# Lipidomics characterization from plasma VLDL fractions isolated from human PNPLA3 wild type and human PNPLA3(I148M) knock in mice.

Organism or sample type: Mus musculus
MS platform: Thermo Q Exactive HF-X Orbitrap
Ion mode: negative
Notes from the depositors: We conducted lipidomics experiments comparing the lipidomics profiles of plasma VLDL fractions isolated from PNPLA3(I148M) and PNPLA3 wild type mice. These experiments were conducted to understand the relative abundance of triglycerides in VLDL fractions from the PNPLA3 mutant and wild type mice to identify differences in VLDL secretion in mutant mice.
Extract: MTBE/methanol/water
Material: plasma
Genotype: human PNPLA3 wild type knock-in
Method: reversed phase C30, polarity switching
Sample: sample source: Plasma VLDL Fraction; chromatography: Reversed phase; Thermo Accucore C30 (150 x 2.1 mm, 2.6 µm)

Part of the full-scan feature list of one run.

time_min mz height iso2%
18.43 231.0484 7.3e4 -
18.45 495.4789 2.0e5 -
18.45 258.9164 1.8e5 -
18.45 814.6015 1.4e5 -
18.45 241.0946 6.9e4 -
18.45 562.8735 6.2e4 -
18.45 243.1027 5.5e4 -
18.46 264.9344 1.0e5 -
18.46 331.1129 6.8e4 -
18.46 543.0271 5.9e4 -
18.48 536.8636 1.1e5 -
18.48 455.1517 9.8e4 -
18.48 249.1158 9.2e4 -
18.48 1029.8690 9.0e4 -
18.48 358.0866 7.6e4 -
18.48 428.1020 6.9e4 -
18.48 292.0904 6.5e4 -
18.48 374.9067 5.4e4 -
18.48 236.1056 5.1e4 -
18.49 1079.8580 1.6e5 -
18.49 425.4005 5.6e4 -
18.51 224.8967 1.4e5 -
18.51 248.8289 1.1e5 -
18.51 991.9032 1.1e5 -
18.51 550.8803 8.2e4 -
18.51 552.9422 7.1e4 -
18.51 482.4665 6.9e4 -
18.51 250.9642 6.5e4 -
18.52 385.9388 7.8e4 -
18.52 375.1641 7.0e4 -
18.52 458.8945 5.8e4 -
18.54 656.8226 9.7e4 -
18.54 798.6071 9.7e4 -
18.54 540.8578 9.5e4 -
18.55 498.7845 1.7e5 -
18.55 560.8762 1.2e5 -
18.55 232.9319 1.1e5 -
18.55 337.9061 5.7e4 -
18.57 510.4975 1.1e5 -
18.57 350.8675 1.0e5 -
18.60 472.9358 6.7e4 -
18.62 250.1600 8.6e4 -
18.62 709.6471 8.2e4 -
18.62 536.8635 6.5e4 -
18.64 838.9484 1.4e5 -
18.64 756.9453 1.2e5 -
18.64 276.1038 6.3e4 -
18.64 568.8926 6.3e4 -
18.64 209.9267 5.5e4 -
18.65 680.6208 8.6e4 -
18.65 396.8915 8.2e4 -
18.65 301.5253 7.2e4 -
18.65 758.9419 6.8e4 -
18.65 500.4392 5.8e4 -
18.67 285.9675 7.2e4 -
18.67 611.5619 6.1e4 -
18.70 560.8762 1.4e5 -
18.70 249.0145 1.4e5 -
18.70 247.7949 7.5e4 -
18.70 292.0904 7.4e4 -
18.70 236.1056 6.8e4 -
18.70 540.9245 4.9e4 -
18.71 356.9011 1.5e5 -
18.71 654.8255 1.0e5 -
18.73 248.7296 1.3e5 -
18.73 208.0494 7.3e4 -
18.74 355.0870 1.0e5 -
18.74 399.9600 8.2e4 -
18.74 550.9451 7.8e4 -
18.76 313.0467 7.6e4 -
18.76 346.9976 6.5e4 -
18.77 652.8288 9.8e4 -
18.79 266.9102 8.0e4 -
18.79 719.5868 7.0e4 -
18.80 414.1246 1.0e5 -
18.80 554.8736 9.9e4 -
18.80 230.0414 9.2e4 -
18.80 315.0821 8.8e4 -
18.80 656.8856 6.0e4 -
18.82 258.9163 1.3e5 -
18.82 560.8764 1.2e5 -
18.82 690.9552 9.3e4 -
18.82 207.9309 9.0e4 -
18.82 235.9192 8.7e4 -
18.82 326.9035 6.7e4 -
18.83 247.9833 8.4e4 -
18.85 224.8935 1.3e5 -
18.85 439.8887 7.9e4 -
18.85 238.0077 7.6e4 -
18.85 247.7952 7.2e4 -
18.85 425.4002 7.1e4 -
18.85 209.9263 5.3e4 -
18.86 536.8637 1.2e5 -
18.86 922.9488 7.1e4 -
18.88 238.9318 1.2e5 -
18.88 374.9069 1.0e5 -
18.88 568.8927 7.4e4 -
18.88 203.0601 5.6e4 -
18.89 317.9655 9.2e4 -
18.89 230.0975 9.2e4 -
18.89 428.1013 6.2e4 -
18.91 399.9601 8.7e4 -
18.91 743.5957 6.9e4 -
18.91 582.8817 6.8e4 -
18.92 248.8292 1.1e5 -
18.92 264.9342 7.8e4 -
18.92 208.0492 5.3e4 -
18.93 514.8931 1.1e5 -
18.93 483.4425 1.1e5 -
18.95 396.8912 7.8e4 -
18.97 411.3849 6.3e4 -
18.97 367.9068 6.0e4 -
18.98 554.8737 7.3e4 -
18.98 736.5862 7.1e4 -
19.00 482.9576 7.8e4 -
19.00 496.4827 6.4e4 -
19.01 232.9319 8.1e4 -
19.01 235.9192 7.9e4 -
19.01 500.9059 6.2e4 -
19.03 212.9108 9.4e4 -
19.03 285.9092 8.0e4 -
19.04 278.1109 9.7e4 -
19.04 762.6022 8.4e4 -
19.04 455.4114 7.8e4 -
19.04 467.9480 7.7e4 -
19.05 568.8926 9.7e4 -
19.05 425.4002 8.3e4 -
19.05 372.1269 8.1e4 -
19.07 249.0232 1.2e5 -
19.07 294.1793 7.1e4 -
19.08 287.0697 9.9e4 -
19.08 247.7949 8.3e4 -
19.08 772.9589 7.7e4 -
19.10 762.6255 1.2e5 -
19.10 552.9425 8.1e4 -
19.10 247.9835 6.4e4 -
19.11 709.6473 8.5e4 -
19.11 690.9552 8.2e4 -
19.11 550.9450 7.7e4 -
19.11 245.9889 6.3e4 -
19.11 238.0080 6.0e4 -
19.13 266.9103 1.1e5 -
19.13 362.9414 9.6e4 -
19.13 484.9552 9.1e4 -
19.13 262.9896 8.7e4 -
19.13 250.1599 8.4e4 -
19.14 656.8227 1.2e5 -
19.14 540.8577 8.9e4 -
19.14 386.1297 7.3e4 -
19.16 356.9013 1.1e5 -
19.16 264.9344 9.0e4 -
19.16 612.5634 8.5e4 -
19.16 524.5130 8.4e4 -
19.16 743.5948 7.2e4 -
19.16 301.5245 6.4e4 -
19.17 920.9516 5.8e4 -
19.19 250.9642 8.1e4 -
19.19 514.8940 7.5e4 -
19.19 442.8948 7.3e4 -
19.19 535.9359 6.8e4 -
19.20 770.9610 1.3e5 -
19.20 203.0205 9.2e4 -
19.20 399.9601 6.8e4 -
19.22 482.9574 8.2e4 -
19.22 273.1203 7.4e4 -
19.22 582.9087 6.7e4 -
19.22 484.9557 6.3e4 -
19.22 496.4834 5.2e4 -
19.24 500.4396 6.5e4 -
19.24 584.5335 5.3e4 -
19.26 287.0694 1.4e5 -
19.26 301.1153 1.3e5 -
19.27 743.5959 7.2e4 -
19.30 225.8970 1.0e5 -
19.30 292.0904 9.3e4 -
19.30 285.9092 9.2e4 -
19.30 262.9894 8.9e4 -
19.30 313.0466 6.8e4 -
19.32 579.5724 9.5e4 -
19.32 241.0946 7.7e4 -
19.33 539.5050 1.4e5 -
19.33 231.0486 9.7e4 -
19.33 235.9192 9.0e4 -
19.33 209.9265 5.8e4 -
19.35 219.0984 9.6e4 -
19.35 250.9642 6.0e4 -
19.36 498.7848 1.7e5 -
19.36 425.4007 9.3e4 -
19.36 920.9519 8.4e4 -
19.36 375.1639 6.2e4 -
19.38 248.9492 2.0e5 -
19.38 253.0891 1.3e5 -
19.38 262.1236 7.5e4 -
19.38 485.4199 6.3e4 -
19.39 538.9265 1.1e5 -
19.39 758.9422 8.0e4 -
19.41 231.1101 1.2e5 -
19.41 560.8761 1.2e5 -
19.41 743.5957 8.0e4 -
19.41 238.0078 6.9e4 -
